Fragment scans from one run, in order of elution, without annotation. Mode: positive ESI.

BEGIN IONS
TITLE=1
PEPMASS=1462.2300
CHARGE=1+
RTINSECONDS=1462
1339.0677 100
1426.9421 48
1325.0679 41
1413.1459 40
1251.0391 28
1338.2759 25
1236.9548 20
1355.1981 19
1250.1448 18
1429.1731 14
1162.9464 14
1324.1062 13
1337.3933 12
1354.4606 10
1412.3258 9
1445.1458 8
1249.2037 8
1428.2894 7
END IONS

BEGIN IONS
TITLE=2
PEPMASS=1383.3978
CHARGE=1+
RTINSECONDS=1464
1335.2706 100
429.0289 48
1334.4174 40
355.0607 38
503.0857 22
1349.3600 22
430.0893 18
356.1154 17
431.1865 17
1333.7916 15
504.0880 12
357.0329 11
1348.6576 11
340.9599 10
505.1168 10
371.1301 7
324.9772 6
576.9098 6
END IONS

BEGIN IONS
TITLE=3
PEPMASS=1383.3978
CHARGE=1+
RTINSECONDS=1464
1334.1455 100
429.1315 64
355.1157 51
1348.3481 35
430.0657 28
1333.0300 26
341.0114 22
503.0576 16
371.1655 15
341.9897 13
503.9778 10
902.2120 7
356.1781 7
415.2480 7
369.2578 6
1095.6215 6
889.4869 5
1318.1189 5
END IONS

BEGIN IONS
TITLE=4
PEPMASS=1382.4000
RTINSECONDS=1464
1332.6434 100
1333.4154 81
429.0590 81
1347.2188 78
355.0784 71
503.1505 57
1331.4666 18
341.0665 18
281.1316 12
1317.1511 11
415.0273 11
577.0970 10
326.8555 8
324.8887 7
787.9722 6
651.1298 6
445.1234 6
1095.2378 5
END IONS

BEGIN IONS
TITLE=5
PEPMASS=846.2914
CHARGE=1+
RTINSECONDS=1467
221.0845 100
281.0513 45
225.0431 43
149.0449 34
207.0325 32
295.1031 24
147.0658 22
239.0951 21
299.0620 17
355.0705 11
369.1220 9
209.0118 4
341.0171 3
285.0099 2
167.0559 2
266.9992 2
313.1137 2
359.0279 1
END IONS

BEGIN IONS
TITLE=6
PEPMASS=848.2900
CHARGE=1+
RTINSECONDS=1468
221.0843 100
225.0430 46
149.0448 41
281.0514 37
207.0323 33
147.0656 23
222.0851 22
223.0809 20
295.1027 19
239.0951 19
283.0484 14
299.0621 13
282.0512 13
227.0398 10
226.0428 10
208.0324 9
355.0696 8
297.1004 8
END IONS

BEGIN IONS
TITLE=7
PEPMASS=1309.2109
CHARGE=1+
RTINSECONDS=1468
1277.0455 100
1188.9839 47
1292.8705 36
1276.4443 31
1100.9786 13
1114.9623 9
1188.1619 9
1202.9630 4
1277.7168 4
1026.9318 3
1100.0059 3
1187.0209 3
1025.9951 2
1113.9911 1
1098.9760 1
1291.3542 1
END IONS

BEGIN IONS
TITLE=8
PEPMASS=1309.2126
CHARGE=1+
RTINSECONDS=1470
1275.9683 100
1188.0481 43
1292.0339 32
1100.0947 11
1187.0823 10
1114.1371 7
1113.3035 4
1099.1005 3
1026.0769 2
1011.9656 2
1202.2490 2
1276.7791 1
1201.5189 1
1274.4971 1
END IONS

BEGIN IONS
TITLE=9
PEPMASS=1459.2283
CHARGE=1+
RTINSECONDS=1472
1337.1000 100
1424.9072 51
1353.0081 35
1336.3685 33
1249.0468 33
1411.1150 29
1323.0997 28
1443.0481 14
1427.1382 14
1160.9867 9
1235.0927 9
1248.1429 8
1410.3940 8
1175.0811 7
1322.2488 7
1263.0797 7
1335.2090 5
1234.4758 4
END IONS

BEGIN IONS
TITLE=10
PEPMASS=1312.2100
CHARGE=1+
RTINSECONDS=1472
1278.9601 100
1191.0371 46
1295.1320 29
1190.1699 13
1102.9709 12
1294.3459 10
1102.0585 5
1117.1362 5
1189.1011 5
1116.2290 4
1205.1398 3
1100.9963 3
1279.9082 3
1029.0865 2
1014.9928 1
969.0668 1
1149.9386 1
1273.7538 1
END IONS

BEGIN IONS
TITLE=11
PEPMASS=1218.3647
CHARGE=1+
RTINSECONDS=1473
371.2272 100
445.1085 88
355.1565 72
281.0744 56
429.1855 54
356.1216 54
446.1333 53
430.1350 52
341.0607 41
372.1507 38
1161.6678 30
520.3618 29
268.0789 24
519.2378 21
1130.9535 19
1177.0033 19
1160.4390 19
282.0803 15
END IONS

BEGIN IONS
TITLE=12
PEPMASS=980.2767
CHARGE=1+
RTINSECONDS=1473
281.0514 100
341.0182 91
221.0847 81
355.0706 69
149.0451 49
299.0621 40
359.0289 37
415.0373 35
225.0433 34
147.0659 29
207.0327 24
429.0891 19
266.9994 19
285.0099 19
400.9853 15
239.0952 15
326.9664 13
342.0183 10
END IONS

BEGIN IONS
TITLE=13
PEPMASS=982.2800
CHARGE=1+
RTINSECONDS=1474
281.0512 100
221.0845 96
341.0178 83
355.0703 65
149.0449 65
299.0620 43
147.0657 41
225.0432 38
342.0183 37
343.0158 37
359.0287 35
282.0518 34
357.0677 28
207.0325 28
283.0484 27
356.0706 27
415.0370 25
222.0849 22
END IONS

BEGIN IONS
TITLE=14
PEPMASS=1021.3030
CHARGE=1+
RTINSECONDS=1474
963.7274 100
1003.7329 58
282.2879 51
1005.6273 41
310.2691 38
983.6600 36
664.9845 35
845.6748 34
964.7763 33
987.0084 30
985.7754 29
984.5649 27
744.4969 24
962.1745 24
953.9703 22
994.7195 20
642.6320 19
375.3400 18
END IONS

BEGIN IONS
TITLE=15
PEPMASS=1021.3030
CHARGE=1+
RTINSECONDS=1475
1019.7615 100
985.6412 48
1003.6621 32
961.8336 28
663.8463 26
1002.7098 25
283.3002 15
984.6428 14
960.6664 14
983.7373 13
982.7787 11
962.8810 11
963.8472 11
641.6846 10
743.5266 10
988.8363 9
903.2680 9
416.3795 9
END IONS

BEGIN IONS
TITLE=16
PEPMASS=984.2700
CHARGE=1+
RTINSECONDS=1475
221.0842 100
281.0511 89
149.0448 80
343.0152 73
341.0174 70
357.0670 59
283.0480 58
342.0179 52
282.0515 52
147.0656 48
355.0700 47
225.0428 46
223.0809 44
299.0612 42
222.0845 39
356.0701 38
207.0326 36
417.0354 29
END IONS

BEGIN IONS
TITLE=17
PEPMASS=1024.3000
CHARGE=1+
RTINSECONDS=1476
681.6873 100
986.6229 52
993.5584 44
987.8582 39
988.4716 38
441.4657 33
962.8513 33
633.7495 29
935.6038 27
806.6643 26
975.3633 26
936.9515 26
964.6854 23
500.0112 22
963.7697 19
952.2005 16
995.8034 16
428.2345 16
END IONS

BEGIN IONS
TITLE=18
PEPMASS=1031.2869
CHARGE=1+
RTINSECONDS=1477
999.9277 100
1015.9306 41
983.8781 24
1014.8645 12
996.6390 11
971.4316 7
925.5684 7
1020.7980 6
754.3915 5
959.7242 5
734.1241 5
973.9534 5
787.6404 4
627.1990 4
791.4684 4
967.8603 4
986.0241 4
991.1545 4
END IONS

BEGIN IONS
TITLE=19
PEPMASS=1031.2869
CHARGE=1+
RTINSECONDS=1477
345.6514 100
1012.9288 63
995.6526 58
1013.9987 36
935.5295 31
1000.7715 27
1014.9065 25
936.7010 23
965.9225 18
966.9387 16
970.7449 16
971.8162 16
989.5728 15
994.6627 13
503.1058 13
881.8025 13
750.7816 13
777.4698 12
END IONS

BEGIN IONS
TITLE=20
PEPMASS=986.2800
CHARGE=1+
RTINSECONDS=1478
431.0692 100
432.0206 84
283.0012 82
505.0397 77
507.0441 72
433.0119 67
506.0485 67
430.0374 56
357.0013 53
280.9749 53
281.9887 47
342.9546 42
283.9835 38
358.0272 34
508.0364 30
429.0871 29
356.0351 29
504.0471 28
END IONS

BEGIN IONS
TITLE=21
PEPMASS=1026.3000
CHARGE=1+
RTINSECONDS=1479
681.5092 100
682.4606 61
1008.6902 42
938.0463 42
980.9362 33
983.7096 28
939.0458 27
968.3076 25
998.1691 25
677.5172 25
991.0468 21
299.2610 19
989.7413 19
871.2125 18
465.6653 17
661.3922 17
1022.8898 16
777.6765 15
END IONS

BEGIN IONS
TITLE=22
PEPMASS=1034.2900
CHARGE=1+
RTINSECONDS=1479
1000.9348 100
1001.8785 76
984.7315 48
985.8306 40
1017.7759 38
1016.8510 27
999.7122 22
1015.4910 12
705.7418 10
998.7190 10
989.6548 10
986.6620 8
1016.1420 7
884.6129 5
829.0494 5
847.0406 5
319.7309 5
990.5735 5
END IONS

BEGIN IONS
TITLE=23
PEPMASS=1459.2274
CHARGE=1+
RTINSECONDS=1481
1337.1577 100
1424.9651 54
1336.4440 42
1248.9496 37
1323.1707 25
1353.1334 25
1411.1488 19
1263.2349 17
1235.0049 10
1427.1105 8
1443.1080 8
1175.1888 7
1335.3564 7
1410.5295 6
1247.2130 5
1161.0201 5
1442.0464 5
1352.0775 5
END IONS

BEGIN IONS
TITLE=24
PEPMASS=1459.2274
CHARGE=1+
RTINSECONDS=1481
1335.9883 100
1423.9172 46
1247.9340 42
1335.2472 27
1409.8639 25
1352.0679 25
1262.0908 20
1322.0873 16
1351.4490 12
1246.8153 11
1442.1360 10
1426.1588 9
1233.9445 8
1160.0315 8
1173.8623 7
1321.4668 7
1261.1152 7
1336.7540 5
END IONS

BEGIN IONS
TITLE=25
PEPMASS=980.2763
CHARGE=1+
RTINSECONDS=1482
281.0512 100
341.0180 89
221.0845 78
355.0703 75
149.0450 48
359.0287 41
299.0619 39
415.0370 35
225.0431 33
147.0658 31
207.0324 24
266.9992 20
429.0888 19
285.0097 16
400.9855 16
239.0950 15
326.9663 14
344.9769 9
END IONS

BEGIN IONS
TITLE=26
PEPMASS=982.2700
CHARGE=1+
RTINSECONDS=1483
281.0511 100
221.0846 87
341.0183 78
149.0449 64
355.0706 61
147.0657 40
225.0431 36
282.0520 35
299.0618 34
343.0158 33
342.0175 31
359.0286 28
357.0668 26
283.0484 26
356.0708 26
415.0357 25
266.9986 23
207.0323 22
END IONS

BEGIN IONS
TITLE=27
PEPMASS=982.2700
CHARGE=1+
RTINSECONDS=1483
429.0586 100
281.0306 69
431.0730 68
505.1263 61
430.1415 54
503.0738 52
504.1333 45
341.0126 45
355.1480 43
282.0005 30
283.0705 30
356.0959 25
357.0349 24
343.0271 14
342.0670 14
267.0426 11
299.0479 11
965.3803 9
END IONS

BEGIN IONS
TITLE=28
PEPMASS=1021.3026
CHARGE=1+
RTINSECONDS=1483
557.5479 100
985.8016 100
696.6057 95
983.1299 88
935.7586 79
712.3098 78
575.1841 74
961.0408 73
877.8355 60
947.5326 60
961.7087 54
651.6456 51
411.2747 50
460.4794 49
980.0312 48
750.6832 48
903.4449 45
663.6362 40
END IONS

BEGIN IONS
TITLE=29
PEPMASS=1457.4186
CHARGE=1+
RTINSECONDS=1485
1409.2595 100
1422.7291 60
1334.8939 53
355.0594 40
429.1163 39
1408.6318 37
503.1559 20
356.0968 19
504.0311 18
1407.1072 17
431.0925 17
1393.0220 16
430.0474 16
505.0877 15
1407.9961 14
1246.9457 14
341.0180 14
1423.4453 13
END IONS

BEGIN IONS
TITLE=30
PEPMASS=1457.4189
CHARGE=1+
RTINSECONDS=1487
1408.3790 100
429.2051 56
1407.3607 48
355.0414 39
1422.5491 38
503.2299 24
504.2040 24
430.1974 16
1406.5717 15
1392.3774 8
445.1515 7
340.9524 7
326.0437 6
1168.9961 6
1420.8448 5
578.1383 5
325.1613 5
371.0153 4
END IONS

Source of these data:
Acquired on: LTQ Velos ETD
Run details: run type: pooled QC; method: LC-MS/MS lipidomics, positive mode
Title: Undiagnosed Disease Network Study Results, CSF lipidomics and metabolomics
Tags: metabolomics, lipidomics, rare disease, cerebrospinal fluid, undiagnosed diseases
Accession: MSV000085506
